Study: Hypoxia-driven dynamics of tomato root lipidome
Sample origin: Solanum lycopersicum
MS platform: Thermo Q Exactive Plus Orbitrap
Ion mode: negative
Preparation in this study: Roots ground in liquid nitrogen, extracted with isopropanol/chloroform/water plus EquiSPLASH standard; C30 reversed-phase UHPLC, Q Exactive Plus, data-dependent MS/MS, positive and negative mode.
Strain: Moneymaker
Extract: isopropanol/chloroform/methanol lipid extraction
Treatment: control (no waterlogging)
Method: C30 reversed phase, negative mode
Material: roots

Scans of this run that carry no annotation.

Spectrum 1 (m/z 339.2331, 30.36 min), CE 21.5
>25%: 339.2331. <25%: 163.1115.

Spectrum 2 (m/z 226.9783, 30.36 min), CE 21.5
>25%: 112.9843. <25%: 68.9943.

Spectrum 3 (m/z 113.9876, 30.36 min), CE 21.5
>25%: 68.9943; 69.9976. <25%: 57.0331; 59.0487; 113.9877.

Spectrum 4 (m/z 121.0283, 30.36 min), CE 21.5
>25%: 69.4783; 121.0282. <25%: 61.9867; 94.2750; 97.2647; 110.5004.

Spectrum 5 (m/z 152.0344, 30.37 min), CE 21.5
>25%: 152.0343. <25%: 53.3791; 66.3548; 70.8693; 70.8735.

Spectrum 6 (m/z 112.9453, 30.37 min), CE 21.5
>25%: 68.9943.

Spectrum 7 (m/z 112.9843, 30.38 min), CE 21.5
>25%: 68.9943. <25%: 112.9843.

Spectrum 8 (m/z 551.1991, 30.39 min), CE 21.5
>25%: 112.9843. <25%: 68.9943.

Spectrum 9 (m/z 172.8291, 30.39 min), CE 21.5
>25%: 172.8299. <25%: 59.0123; 68.9943; 76.9574; 78.9531; 100.9660; 111.0803; 112.9843; 127.1115; 129.0543; 129.0910; 129.8781; 155.8859; 156.8938.

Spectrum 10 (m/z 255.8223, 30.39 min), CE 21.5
>25%: 219.8451. <25%: 112.9843; 161.8885; 255.8223.

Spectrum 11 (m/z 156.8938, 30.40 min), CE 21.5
>25%: 156.8938. <25%: 62.0007; 75.0075; 85.9676; 89.0230; 98.9375; 99.8876; 111.0027; 113.0595; 113.9249; 151.0973.

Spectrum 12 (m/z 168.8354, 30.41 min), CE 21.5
>25%: 168.8353. <25%: 69.0637; 71.0487; 97.0642; 125.0593; 125.0959; 134.8641.

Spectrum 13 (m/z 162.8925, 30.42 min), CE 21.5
>25%: 162.8927. <25%: 91.0211; 118.9916; 119.0492; 128.9001; 143.8643.

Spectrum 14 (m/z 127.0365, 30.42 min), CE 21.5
>25%: 70.8772; 83.0488; 84.9893. <25%: 58.0183; 83.9368.

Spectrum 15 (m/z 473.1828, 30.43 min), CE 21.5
>25%: 112.9843. <25%: 68.9942; 259.9472; 277.8531.

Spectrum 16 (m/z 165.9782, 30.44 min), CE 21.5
>25%: 165.9781. <25%: 57.9745; 128.9002; 134.0055.

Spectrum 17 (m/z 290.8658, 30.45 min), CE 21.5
>25%: 258.8759. <25%: 112.9842; 164.8882.

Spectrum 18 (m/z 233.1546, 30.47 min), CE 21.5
>25%: 138.9988; 233.1524. <25%: 83.0487; 100.9245; 112.9843; 137.0031; 144.9520; 159.8934; 180.7958; 188.9423; 200.8657; 200.9390; 201.8646; 201.9408.

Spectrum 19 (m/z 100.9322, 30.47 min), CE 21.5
>25%: 99.9244; 100.9245; 100.9321; 100.9447. <25%: 99.9304; 100.9666.

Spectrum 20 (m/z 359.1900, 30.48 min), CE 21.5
>25%: 112.9841; 233.1657; 264.9658; 295.1814; 349.8621. <25%: 195.0726; 299.1157.

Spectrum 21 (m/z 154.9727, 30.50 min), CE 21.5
>25%: 60.9856; 112.9843. <25%: 58.9900; 68.9943; 70.0114.

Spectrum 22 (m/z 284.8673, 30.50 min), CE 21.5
>25%: 252.8771. <25%: 112.9843; 158.8892; 284.8675.

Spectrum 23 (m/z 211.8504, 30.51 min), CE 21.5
>25%: 179.8584; 180.8584. <25%: 211.8484.

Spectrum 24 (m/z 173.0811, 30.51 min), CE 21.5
>25%: 111.0803; 112.9843; 173.0810. <25%: 59.0123; 76.9576; 78.9532; 89.0234; 127.1116; 129.0542; 129.0906; 129.8776; 155.8860; 156.8945; 162.8635.

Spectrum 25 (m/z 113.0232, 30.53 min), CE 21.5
>25%: 68.9943.

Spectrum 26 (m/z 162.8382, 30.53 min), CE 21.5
>25%: 162.8383. <25%: 52.0457; 91.0208; 118.9917; 119.0495; 128.8999.

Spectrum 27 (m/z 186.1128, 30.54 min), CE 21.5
>25%: 125.0959; 158.8922; 186.1128. <25%: 66.9830; 99.9240; 112.9838; 142.8972; 144.8513; 148.8645; 163.8529; 165.1706; 169.0851; 181.8679.

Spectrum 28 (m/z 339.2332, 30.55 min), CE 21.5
>25%: 339.2331. <25%: 163.1115.

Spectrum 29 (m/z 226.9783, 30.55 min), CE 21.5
>25%: 112.9843. <25%: 68.9942.

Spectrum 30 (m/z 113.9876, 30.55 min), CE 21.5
>25%: 68.9943; 69.9976. <25%: 59.0486; 97.9299; 113.9878.

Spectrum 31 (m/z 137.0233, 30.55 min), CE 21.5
>25%: 93.0332; 137.0233. <25%: 57.0785; 108.0201; 109.9984.

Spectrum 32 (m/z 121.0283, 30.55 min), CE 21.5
>25%: 121.0282. <25%: 61.9869; 94.0283.

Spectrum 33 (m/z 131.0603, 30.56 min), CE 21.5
>25%: 131.0604. <25%: 52.0436; 59.0125; 61.0347; 61.9870; 85.0648; 87.0436; 113.9247.

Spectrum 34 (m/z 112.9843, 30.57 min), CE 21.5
>25%: 68.9943. <25%: 112.9843.

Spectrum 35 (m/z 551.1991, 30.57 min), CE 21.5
>25%: 112.9843. <25%: 68.9943.

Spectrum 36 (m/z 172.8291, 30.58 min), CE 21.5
>25%: 111.0802; 172.8299. <25%: 59.0123; 68.9942; 76.9574; 78.9530; 112.9845; 127.1115; 129.0911; 129.8783; 155.8859.

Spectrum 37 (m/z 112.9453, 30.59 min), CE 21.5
>25%: 68.9943.

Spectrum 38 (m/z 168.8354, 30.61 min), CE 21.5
>25%: 168.8353. <25%: 55.0321; 70.9245; 97.0643; 125.0592; 125.0959; 134.8639.

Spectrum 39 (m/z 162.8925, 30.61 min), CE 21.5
>25%: 162.8927. <25%: 71.0121; 118.9917; 119.0493; 128.9002; 150.0829.

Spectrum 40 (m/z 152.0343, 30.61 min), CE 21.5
>25%: 152.0342. <25%: 111.9117; 122.0360.

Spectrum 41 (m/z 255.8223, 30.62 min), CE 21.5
>25%: 219.8450. <25%: 112.9843; 161.8885; 255.8217.

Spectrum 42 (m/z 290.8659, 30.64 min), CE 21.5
>25%: 258.8758. <25%: 164.8879; 290.8667.

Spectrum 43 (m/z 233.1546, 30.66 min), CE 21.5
>25%: 138.9989; 233.1534. <25%: 99.9240; 100.9241; 112.9842; 116.9194; 144.9511; 159.0643; 176.9409; 187.9335; 188.9424; 189.9402; 200.9389; 201.9388.

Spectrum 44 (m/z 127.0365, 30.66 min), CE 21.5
>25%: 70.8794; 84.9891. <25%: 53.9064; 73.9426; 83.0482; 127.0376.

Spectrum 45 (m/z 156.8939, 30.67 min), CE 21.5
>25%: 156.8938. <25%: 78.0582; 89.0230; 98.9379; 111.0026; 112.9377; 113.0593; 113.9250; 152.1383.

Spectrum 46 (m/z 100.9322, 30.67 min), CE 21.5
>25%: 100.9321. <25%: 57.0330; 91.9146.

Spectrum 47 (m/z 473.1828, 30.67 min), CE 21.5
>25%: 112.9843. <25%: 68.9942; 69.7692; 69.7734; 97.2679; 187.6914.

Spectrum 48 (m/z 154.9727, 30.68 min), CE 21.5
>25%: 60.9856; 112.9843. <25%: 58.9900; 68.9943.

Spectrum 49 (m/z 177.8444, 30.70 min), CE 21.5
>25%: 142.8751; 177.8442. <25%: 50.0450; 51.0704; 134.8743; 141.9827; 158.0827; 161.8879; 162.0249.

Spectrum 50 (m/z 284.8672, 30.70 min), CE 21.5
>25%: 252.8771. <25%: 69.9402; 69.9445; 112.9842; 158.8895; 284.8664.

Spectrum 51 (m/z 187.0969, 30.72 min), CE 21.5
>25%: 125.0960; 143.8979; 158.8921; 159.8928; 187.0970. <25%: 59.0124; 84.9372; 99.9244; 115.9194; 116.9274; 126.0988; 129.9346; 142.8970; 142.9437.

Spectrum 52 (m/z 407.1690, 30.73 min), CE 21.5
>25%: 112.9843. <25%: 68.9943; 228.8526; 250.9883.

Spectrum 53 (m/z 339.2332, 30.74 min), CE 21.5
>25%: 339.2331. <25%: 163.1115.

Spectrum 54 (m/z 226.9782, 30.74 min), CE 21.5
>25%: 112.9843. <25%: 68.9943.

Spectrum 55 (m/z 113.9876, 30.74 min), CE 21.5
>25%: 68.9943; 69.9976. <25%: 59.0488; 113.9875.

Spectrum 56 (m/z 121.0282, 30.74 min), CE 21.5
>25%: 121.0282. <25%: 61.9868; 76.8967; 97.9978.

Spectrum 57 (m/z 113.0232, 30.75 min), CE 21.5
>25%: 68.9943.

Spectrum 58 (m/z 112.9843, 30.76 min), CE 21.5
>25%: 68.9943. <25%: 112.9843.

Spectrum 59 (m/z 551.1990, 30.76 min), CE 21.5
>25%: 112.9842. <25%: 68.9942.

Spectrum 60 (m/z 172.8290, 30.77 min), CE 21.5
>25%: 172.8299. <25%: 57.0331; 59.0123; 68.9942; 76.9575; 78.9531; 79.8993; 111.0803; 112.9843; 114.1144; 129.0542; 129.0909; 155.8852; 156.8948.

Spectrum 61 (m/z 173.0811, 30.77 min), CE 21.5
>25%: 111.0801; 112.9841; 173.0812. <25%: 57.0331; 59.0122; 76.9574; 78.9530; 115.9195; 127.1115; 128.8775; 129.0542; 129.0910; 129.9080; 156.8949.

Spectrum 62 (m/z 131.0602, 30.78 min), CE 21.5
>25%: 131.0604. <25%: 85.0280; 85.0645; 87.0436; 113.9252.

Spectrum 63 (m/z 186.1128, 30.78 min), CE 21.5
>25%: 125.0959; 158.8920; 186.1128. <25%: 56.8900; 126.0989; 142.8972; 148.8643.

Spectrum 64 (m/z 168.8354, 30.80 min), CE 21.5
>25%: 125.0959; 168.8353. <25%: 70.9256; 71.0124; 97.0648; 125.0596; 134.8650; 134.8940.

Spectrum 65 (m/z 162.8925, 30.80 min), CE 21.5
>25%: 162.8927. <25%: 52.0789; 94.1263; 118.9916; 119.0494; 119.9226; 128.9003.

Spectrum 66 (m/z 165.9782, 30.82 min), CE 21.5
>25%: 165.9781. <25%: 57.9744; 134.0056.

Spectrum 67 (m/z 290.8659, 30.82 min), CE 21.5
>25%: 258.8758. <25%: 164.8881; 290.8657.

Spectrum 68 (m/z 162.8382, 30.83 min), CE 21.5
>25%: 162.8383. <25%: 91.0210; 118.9917; 119.0490.

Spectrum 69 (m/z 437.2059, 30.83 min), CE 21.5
>25%: 112.9843. <25%: 68.9943; 329.3119.

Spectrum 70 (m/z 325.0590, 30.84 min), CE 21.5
>25%: 162.0248; 325.0590. <25%: 161.0171; 163.0326.

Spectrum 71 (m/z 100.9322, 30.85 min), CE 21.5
>25%: 100.9321. <25%: 71.0012; 92.9956.

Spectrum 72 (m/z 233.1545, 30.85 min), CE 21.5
>25%: 138.9988; 233.1520. <25%: 83.0486; 100.9244; 112.9843; 158.9304; 159.8924; 176.9406; 188.9415; 189.9412; 200.8659; 200.9390; 201.8639; 201.9406.

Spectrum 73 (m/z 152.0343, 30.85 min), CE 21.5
>25%: 152.0343. <25%: 69.9697; 97.9822; 122.0357; 124.8338.

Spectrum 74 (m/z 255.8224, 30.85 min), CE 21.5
>25%: 112.9843; 161.8885; 219.8453. <25%: 68.9945; 243.9288; 255.8217.

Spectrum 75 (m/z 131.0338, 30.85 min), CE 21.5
>25%: 85.0644; 87.0436; 131.0338. <25%: 59.9632; 99.9245; 113.9251.

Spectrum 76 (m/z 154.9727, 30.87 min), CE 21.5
>25%: 112.9843. <25%: 58.9900; 60.9857; 68.9943.

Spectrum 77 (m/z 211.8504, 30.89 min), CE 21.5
>25%: 179.8583; 180.8586. <25%: 70.9569; 211.8483.

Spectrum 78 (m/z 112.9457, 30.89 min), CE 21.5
>25%: 68.9943.

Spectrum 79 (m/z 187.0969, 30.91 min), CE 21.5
>25%: 125.0960; 142.8971; 143.8978; 158.8922; 159.8930; 187.0970. <25%: 84.9371; 99.9244; 100.9320; 115.9194; 116.9274; 126.0996; 129.9348.

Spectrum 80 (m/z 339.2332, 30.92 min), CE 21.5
>25%: 339.2330. <25%: 163.1115.

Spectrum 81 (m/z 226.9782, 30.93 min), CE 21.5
>25%: 112.9843. <25%: 68.9943.

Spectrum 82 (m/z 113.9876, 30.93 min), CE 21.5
>25%: 68.9943; 69.9976. <25%: 57.0329; 59.0488; 113.9876.

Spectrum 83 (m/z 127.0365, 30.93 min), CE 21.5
>25%: 71.0270; 84.9892; 127.0370.

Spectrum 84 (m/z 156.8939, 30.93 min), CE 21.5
>25%: 156.8939. <25%: 56.0022; 89.0230; 98.9378; 111.0028; 112.9385; 113.0598; 113.9250; 114.9884; 119.1207.

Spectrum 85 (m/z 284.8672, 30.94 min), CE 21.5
>25%: 252.8772. <25%: 112.9844; 158.8898.

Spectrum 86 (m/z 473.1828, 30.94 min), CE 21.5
>25%: 112.9842. <25%: 68.9941; 70.8777; 117.1143; 137.8626; 249.9101; 356.6804.

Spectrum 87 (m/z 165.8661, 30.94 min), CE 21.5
>25%: 165.8661. <25%: 57.9744; 134.0057.

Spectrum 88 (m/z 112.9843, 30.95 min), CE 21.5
>25%: 68.9943. <25%: 112.9843.

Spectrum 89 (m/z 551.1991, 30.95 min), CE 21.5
>25%: 112.9843. <25%: 68.9943.

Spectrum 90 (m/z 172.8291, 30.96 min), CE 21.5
>25%: 172.8299. <25%: 57.0332; 59.0123; 68.9943; 70.0072; 70.0114; 76.9574; 78.9531; 111.0803; 112.9844; 115.0400; 127.1110; 129.0909.

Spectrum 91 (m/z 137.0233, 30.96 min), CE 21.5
>25%: 93.0331; 137.0233. <25%: 93.0444; 108.0204.
